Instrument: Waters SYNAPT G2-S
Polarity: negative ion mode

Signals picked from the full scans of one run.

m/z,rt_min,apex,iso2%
501.280,9.23,2.9e3,-
654.300,9.23,2.4e3,-
557.286,9.23,2.1e3,-
726.227,9.23,2.0e3,-
524.298,9.23,1.6e3,-
820.502,9.23,1.2e3,-
500.208,9.23,9.1e2,-
478.228,9.23,8.0e2,-
779.188,9.23,5.1e2,-
160.936,9.23,4.8e2,-
377.108,9.25,3.8e3,-
871.458,9.25,2.1e3,24
844.439,9.25,1.1e3,-
902.506,9.25,8.3e2,-
582.376,9.25,5.7e2,-
361.237,9.27,3.9e3,-
522.261,9.27,2.8e3,-
424.246,9.27,1.1e3,-
413.159,9.27,8.7e2,-
431.315,9.27,7.5e2,-
732.394,9.27,6.8e2,-
650.307,9.27,6.2e2,-
517.255,9.27,4.5e2,-
612.313,9.28,3.5e3,-
441.314,9.28,3.5e3,-
330.949,9.28,2.4e3,-
362.161,9.28,2.2e3,-
455.266,9.28,1.7e3,-
763.469,9.28,1.1e3,-
479.273,9.28,1.0e3,-
619.403,9.28,8.9e2,-
592.301,9.28,5.3e2,-
653.368,9.28,5.2e2,-
499.309,9.28,4.7e2,-
281.163,9.28,4.2e2,-
528.275,9.28,4.2e2,-
729.465,9.30,2.4e3,-
794.497,9.30,1.8e3,-
277.214,9.30,1.3e3,-
610.314,9.30,1.3e3,-
599.269,9.30,1.2e3,-
848.379,9.30,1.2e3,-
289.183,9.30,7.9e2,-
508.308,9.30,6.9e2,-
335.142,9.30,6.6e2,-
842.552,9.30,5.0e2,-
471.310,9.32,4.1e3,-
634.241,9.32,3.4e3,-
638.179,9.32,2.8e3,-
216.854,9.32,2.6e3,-
584.230,9.32,2.6e3,-
798.431,9.32,2.1e3,-
611.339,9.32,1.8e3,-
513.302,9.32,1.8e3,-
626.306,9.32,1.0e3,-
625.200,9.32,8.0e2,-
542.245,9.32,4.7e2,-
343.155,9.32,4.7e2,-
1024.480,9.34,3.0e3,-
307.192,9.34,2.4e3,-
824.378,9.34,1.5e3,-
533.288,9.34,1.4e3,-
647.317,9.34,1.2e3,-
496.964,9.34,1.0e3,-
309.206,9.34,7.1e2,-
552.308,9.34,7.0e2,-
518.966,9.34,5.7e2,-
630.300,9.34,5.5e2,-
459.147,9.34,4.7e2,-
451.085,9.36,2.1e3,-
828.476,9.36,1.7e3,-
436.251,9.36,1.6e3,-
856.504,9.36,1.5e3,-
598.921,9.36,7.5e2,-
339.134,9.36,7.4e2,-
481.145,9.36,5.3e2,-
610.243,9.38,3.2e3,-
183.012,9.38,2.0e3,-
367.212,9.38,1.9e3,-
411.092,9.38,1.8e3,-
826.246,9.38,1.2e3,-
902.515,9.38,8.5e2,-
536.296,9.38,6.8e2,-
626.212,9.38,6.7e2,-
206.898,9.38,5.1e2,-
195.906,9.38,5.0e2,-
786.253,9.40,4.1e3,-
379.155,9.40,3.6e3,-
546.281,9.40,2.9e3,-
612.333,9.40,1.8e3,-
738.252,9.40,1.7e3,-
459.230,9.40,1.1e3,-
986.497,9.40,8.6e2,-
542.277,9.40,6.5e2,-
898.478,9.40,5.3e2,-
566.344,9.40,5.3e2,-
168.989,9.40,4.9e2,-
648.316,9.40,4.7e2,-
594.278,9.42,2.2e3,-
802.242,9.42,2.1e3,-
449.326,9.42,1.2e3,-
1064.472,9.42,1.1e3,-
612.342,9.42,1.1e3,-
698.231,9.42,8.2e2,-
321.229,9.42,8.1e2,-
217.854,9.42,7.0e2,-
141.924,9.42,5.4e2,-
645.329,9.42,4.6e2,-
311.222,9.42,4.1e2,-
441.251,9.43,4.3e3,-
737.219,9.43,1.8e3,34
739.236,9.43,1.2e3,-
829.480,9.43,8.8e2,-
293.213,9.43,8.4e2,-
610.302,9.43,8.3e2,-
685.316,9.43,6.4e2,-
452.086,9.43,6.4e2,-
347.170,9.43,5.4e2,-
1051.499,9.43,4.3e2,-
650.364,9.43,4.1e2,-
330.583,9.43,4.0e2,-
501.280,9.45,2.9e3,-
665.289,9.45,2.7e3,-
564.328,9.45,2.4e3,-
398.265,9.45,1.9e3,-
578.347,9.45,1.2e3,-
897.473,9.45,8.9e2,-
463.289,9.45,6.2e2,-
699.363,9.45,6.0e2,-
437.265,9.45,5.5e2,-
541.332,9.45,4.9e2,-
624.349,9.45,4.1e2,-
369.128,9.45,4.1e2,-
194.906,9.47,2.9e3,-
485.277,9.47,2.7e3,-
431.242,9.47,2.4e3,-
697.227,9.47,1.8e3,-
938.432,9.47,9.2e2,-
788.507,9.47,8.4e2,-
578.323,9.47,5.9e2,-
176.895,9.47,5.3e2,-
778.499,9.47,5.2e2,-
520.765,9.47,5.2e2,-
736.488,9.48,1.5e3,-
586.235,9.48,1.0e3,-
1065.475,9.48,7.7e2,-
573.327,9.48,7.5e2,-
512.768,9.48,6.1e2,-
993.545,9.48,5.3e2,-
535.288,9.48,4.9e2,-
658.323,9.48,4.7e2,-
1027.490,9.48,4.4e2,-
261.979,9.48,4.4e2,-
735.291,9.48,4.2e2,-
1024.481,9.50,4.1e3,-
315.254,9.50,3.5e3,-
253.217,9.50,1.8e3,-
618.280,9.50,1.7e3,-
412.252,9.50,1.6e3,-
826.245,9.50,1.4e3,-
664.283,9.50,9.4e2,-
430.225,9.50,6.1e2,-
900.401,9.50,5.7e2,-
100.934,9.50,5.4e2,-
568.303,9.50,5.3e2,-
160.936,9.50,5.2e2,-
477.304,9.50,4.0e2,-
608.317,9.52,2.4e3,-
295.227,9.52,1.3e3,-
335.189,9.52,1.0e3,-
902.509,9.52,1.0e3,-
596.298,9.52,8.8e2,-
589.331,9.52,6.4e2,-
438.264,9.52,4.9e2,-
502.155,9.52,4.3e2,-
770.498,9.55,3.0e3,-
667.304,9.55,2.4e3,-
480.307,9.55,2.3e3,-
323.189,9.55,2.1e3,-
551.258,9.55,9.9e2,-
1050.497,9.55,8.9e2,-
632.296,9.55,8.5e2,-
763.498,9.55,6.6e2,-
804.468,9.55,6.5e2,-
467.298,9.55,5.4e2,-
552.270,9.55,4.5e2,-
281.621,9.56,3.3e3,-
466.306,9.56,1.5e3,-
577.274,9.56,9.3e2,-
585.234,9.56,7.3e2,-
199.851,9.56,7.2e2,-
455.187,9.56,5.8e2,-
521.268,9.56,5.1e2,-
573.300,9.56,4.8e2,-
283.242,9.58,4.5e3,-
699.241,9.58,2.1e3,-
482.293,9.58,1.6e3,-
689.348,9.58,1.2e3,-
609.212,9.58,1.1e3,-
596.191,9.58,7.9e2,-
